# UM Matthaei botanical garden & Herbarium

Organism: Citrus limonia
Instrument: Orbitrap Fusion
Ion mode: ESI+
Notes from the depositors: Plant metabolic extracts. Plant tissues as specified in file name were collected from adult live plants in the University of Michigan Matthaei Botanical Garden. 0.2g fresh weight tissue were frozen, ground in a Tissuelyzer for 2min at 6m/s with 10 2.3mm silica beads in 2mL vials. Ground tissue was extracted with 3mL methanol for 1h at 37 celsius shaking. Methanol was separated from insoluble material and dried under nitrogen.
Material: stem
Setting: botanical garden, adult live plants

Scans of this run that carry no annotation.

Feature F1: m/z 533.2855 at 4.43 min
mz,intensity
58.066,100
90.055,3
93.070,3
121.101,6
137.060,4
149.096,3
160.076,7
161.059,5
167.070,43
175.075,12
177.054,6
187.075,12
191.069,3
199.075,3
205.133,11
220.117,3
221.121,3
248.314,3
261.092,4
277.084,5
281.117,5
307.095,3
309.111,5
321.113,6
328.153,7
329.158,12
335.088,4
341.137,14
347.706,3
353.100,6
353.135,5
413.699,4
463.497,3
470.218,4
515.225,15
533.287,42

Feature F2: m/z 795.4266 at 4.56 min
mz,intensity
70.066,6
86.978,3
119.144,4
147.044,3
177.054,5
256.144,7
268.139,4
284.139,11
301.129,4
372.907,3
382.471,3
389.959,4
398.181,16
409.487,3
511.265,5
599.248,5
778.408,6
795.424,100

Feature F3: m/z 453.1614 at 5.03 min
mz,intensity
147.044,6
177.054,2
191.081,4
204.138,1
207.064,1
216.076,4
218.117,16
248.127,2
273.146,1
305.148,1
307.129,4
341.182,1
349.139,12
366.228,6
383.233,4
392.144,6
393.132,10
393.216,27
419.268,2
421.248,76
436.134,100

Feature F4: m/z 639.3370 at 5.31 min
mz,intensity
141.053,3
155.022,2
256.049,2
293.172,3
295.187,14
367.135,11
369.151,20
382.867,2
397.672,3
639.334,100

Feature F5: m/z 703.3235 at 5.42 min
mz,intensity
70.066,3
72.081,3
87.015,2
131.903,2
147.044,100
148.834,2
155.118,6
184.010,2
184.124,2
208.830,2
403.175,9
461.666,2
465.271,3
467.287,2
477.275,6
478.261,5
483.284,3
493.271,5
495.285,28
511.280,13
513.298,4
539.269,11
540.257,5
557.285,82
639.302,3
641.317,10
703.315,4

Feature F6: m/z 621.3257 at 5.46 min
mz,intensity
56.039,2
65.052,2
121.101,2
227.001,2
277.176,10
367.136,20
369.151,41
501.272,2
507.740,2
521.269,3
621.323,100

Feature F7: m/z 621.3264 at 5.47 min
mz,intensity
83.051,3
277.178,12
334.195,5
367.136,11
369.153,25
521.272,6
621.322,100

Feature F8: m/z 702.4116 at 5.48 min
mz,intensity
55.982,2
80.886,2
104.952,2
105.879,2
142.977,2
147.044,8
156.172,2
218.117,30
228.086,15
258.222,4
475.331,42
485.232,3
485.301,7
514.303,3
515.314,3
633.352,6
642.387,4
702.409,100

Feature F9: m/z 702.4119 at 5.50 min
mz,intensity
147.044,8
154.050,7
218.118,27
218.137,6
228.086,15
359.230,6
475.332,30
633.354,7
702.409,100

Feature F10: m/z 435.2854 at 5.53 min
mz,intensity
72.082,3
95.891,2
126.128,3
147.043,3
167.070,5
177.054,36
181.049,3
209.081,3
216.804,2
218.117,4
233.081,4
238.938,3
248.129,8
259.238,5
273.147,4
277.846,2
291.161,2
319.201,60
337.693,3
337.727,4
417.154,5
435.284,100

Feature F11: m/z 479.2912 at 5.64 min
mz,intensity
70.034,4
71.059,4
86.034,4
121.101,4
127.038,5
147.044,26
218.117,65
262.179,21
289.053,6
317.065,5
337.737,7
349.190,9
377.222,13
385.237,5
479.289,100

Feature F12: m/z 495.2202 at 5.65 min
mz,intensity
109.075,5
177.055,7
201.036,55
203.052,19
297.093,6
341.084,100
343.098,46
355.172,23
463.296,6
495.218,74

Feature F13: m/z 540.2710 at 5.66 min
mz,intensity
51.079,1
132.080,2
144.080,7
154.050,8
162.055,5
172.201,2
182.117,4
187.071,1
188.070,5
210.075,4
217.073,2
228.086,100
267.790,1
313.191,21
335.195,3
336.181,1
337.702,3
337.738,3
337.787,2
365.149,9
367.164,3
418.247,2
474.411,2
478.269,4
522.259,20

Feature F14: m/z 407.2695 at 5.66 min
mz,intensity
147.044,27
190.159,12
204.102,4
218.117,55
220.169,4
251.100,4
280.132,3
331.265,4
407.268,100

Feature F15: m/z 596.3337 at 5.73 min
mz,intensity
50.069,2
93.070,2
147.044,18
154.050,3
166.091,2
204.174,3
216.101,3
228.086,35
235.144,7
247.144,3
336.179,3
337.731,4
362.194,4
369.253,100
497.335,3
596.338,7

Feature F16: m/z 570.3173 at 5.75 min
mz,intensity
147.044,11
154.050,2
180.174,2
197.201,3
218.117,4
228.086,26
343.237,100
552.306,9

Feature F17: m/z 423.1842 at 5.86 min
mz,intensity
85.029,3
127.039,2
147.044,10
148.047,11
149.049,3
204.065,16
204.174,3
205.069,16
205.177,6
206.181,2
218.117,17
219.121,26
220.123,14
260.127,42
261.131,100
311.176,1
337.714,2
337.748,2
375.909,1
423.183,17

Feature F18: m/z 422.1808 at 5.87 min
mz,intensity
72.081,2
85.029,3
147.044,40
148.047,19
204.065,19
204.174,15
205.178,18
218.117,82
219.120,77
260.127,100
422.180,13

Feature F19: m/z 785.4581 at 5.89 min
mz,intensity
81.048,6
147.044,9
289.192,13
407.233,19
423.300,7
451.929,8
477.021,7
477.346,28
519.357,100
581.590,8
629.338,13
741.467,33
785.462,35

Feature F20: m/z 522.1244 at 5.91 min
mz,intensity
88.922,2
128.892,2
129.119,2
173.914,2
177.054,2
218.120,2
248.128,6
249.132,4
274.070,100
476.297,3
478.135,3
522.123,24

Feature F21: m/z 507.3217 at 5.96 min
mz,intensity
147.044,14
170.126,2
174.127,4
218.117,39
289.051,6
377.220,6
391.237,100
405.251,4
419.265,2
420.274,9
430.654,2
447.262,6
449.277,8
461.279,4
463.230,4
475.294,77
489.206,5
489.309,4
507.319,54

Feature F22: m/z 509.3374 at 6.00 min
mz,intensity
147.044,8
176.144,1
218.117,20
232.170,1
260.200,2
289.053,3
309.197,1
366.229,2
379.237,1
380.244,15
393.253,41
412.233,1
422.293,8
433.146,3
433.283,5
449.279,8
450.286,1
451.294,3
477.310,100
491.322,3
509.337,50

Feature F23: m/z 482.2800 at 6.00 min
mz,intensity
67.958,1
76.031,1
98.933,1
147.044,11
218.097,2
218.117,26
227.234,1
265.169,14
324.787,1
427.113,1
482.279,100

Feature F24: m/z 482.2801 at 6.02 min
mz,intensity
90.117,3
138.927,3
147.043,16
192.909,3
218.118,21
265.169,12
374.261,3
482.281,100

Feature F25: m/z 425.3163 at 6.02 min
mz,intensity
51.912,3
57.892,2
59.984,2
126.128,4
143.153,3
147.044,13
165.091,6
177.055,10
218.118,9
289.190,36
318.287,3
337.719,4
337.754,7
337.796,3
425.316,100

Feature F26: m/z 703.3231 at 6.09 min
mz,intensity
59.947,3
147.044,100
165.091,4
375.179,6
419.512,5
472.033,5
513.295,12
539.272,6
540.258,10
557.285,72
636.811,5
703.321,10

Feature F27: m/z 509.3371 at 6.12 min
mz,intensity
85.029,1
109.028,2
127.039,3
128.042,1
147.044,3
204.065,17
205.068,14
218.117,2
246.221,2
260.128,62
261.131,100
287.037,1
289.052,2
379.237,4
423.183,5
423.235,2
447.233,7
449.279,9
453.120,2
465.191,3
465.245,13
477.310,23
491.225,25
509.337,23

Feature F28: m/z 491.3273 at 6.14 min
mz,intensity
72.081,1
109.102,1
123.117,4
147.044,19
155.105,1
165.091,41
193.050,1
201.112,1
218.117,42
274.216,21
339.254,1
356.888,1
491.326,100

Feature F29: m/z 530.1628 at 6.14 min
mz,intensity
198.979,3
269.980,3
278.691,3
282.109,36
390.207,3
430.110,4
439.788,4
444.162,68
486.172,100
512.150,13
530.163,69

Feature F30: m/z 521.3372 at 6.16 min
mz,intensity
54.069,1
177.054,21
201.164,2
248.102,2
248.128,41
269.073,2
274.216,23
521.336,100

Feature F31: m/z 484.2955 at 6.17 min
mz,intensity
114.894,2
130.065,4
137.865,2
147.044,15
193.864,2
218.116,11
250.158,5
265.169,3
267.184,6
274.269,2
274.297,2
314.246,2
412.198,5
442.330,2
484.295,100

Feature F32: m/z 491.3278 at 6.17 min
mz,intensity
57.954,1
60.039,1
123.117,2
147.044,23
152.167,2
165.091,23
218.117,25
257.189,3
274.215,10
319.999,2
344.087,2
395.144,2
436.953,2
491.326,100

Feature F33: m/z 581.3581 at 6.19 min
mz,intensity
62.011,3
63.897,2
83.878,2
147.044,6
204.075,3
216.786,3
218.117,12
275.063,3
316.734,3
337.741,6
337.777,7
355.251,3
369.311,3
390.748,3
407.232,40
425.242,31
436.806,3
449.276,4
467.296,4
469.230,7
519.358,100
528.840,4
537.369,54
581.360,28

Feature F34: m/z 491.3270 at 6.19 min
mz,intensity
147.044,20
165.091,17
218.117,28
274.217,9
295.725,3
442.065,3
491.326,100

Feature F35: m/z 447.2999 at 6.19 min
mz,intensity
119.070,1
138.903,2
147.044,20
151.149,2
174.975,2
218.117,39
230.190,13
238.126,2
316.046,2
329.252,2
337.710,2
337.749,3
337.785,3
383.142,3
401.154,3
447.298,100

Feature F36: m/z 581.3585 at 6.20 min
mz,intensity
105.108,3
147.045,7
218.118,8
253.948,3
407.231,38
425.242,32
449.279,5
477.345,5
519.357,100
537.368,55
581.364,26

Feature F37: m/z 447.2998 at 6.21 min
mz,intensity
60.923,2
82.901,2
93.125,2
146.991,2
147.044,14
159.182,2
165.164,2
185.000,3
218.117,32
230.190,14
337.686,6
337.723,4
373.458,3
447.298,100

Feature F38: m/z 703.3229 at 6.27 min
mz,intensity
57.939,5
84.090,6
134.975,6
147.044,96
332.091,7
337.748,14
337.784,12
403.175,7
495.286,29
511.284,19
516.303,8
539.276,18
557.284,100

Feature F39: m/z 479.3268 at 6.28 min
mz,intensity
83.969,1
86.033,1
145.028,1
174.025,1
177.054,19
218.117,2
228.087,1
232.206,14
248.127,30
366.655,1
408.952,1
479.326,100

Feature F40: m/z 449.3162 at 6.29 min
mz,intensity
72.081,1
147.044,14
218.117,30
232.205,13
449.315,100
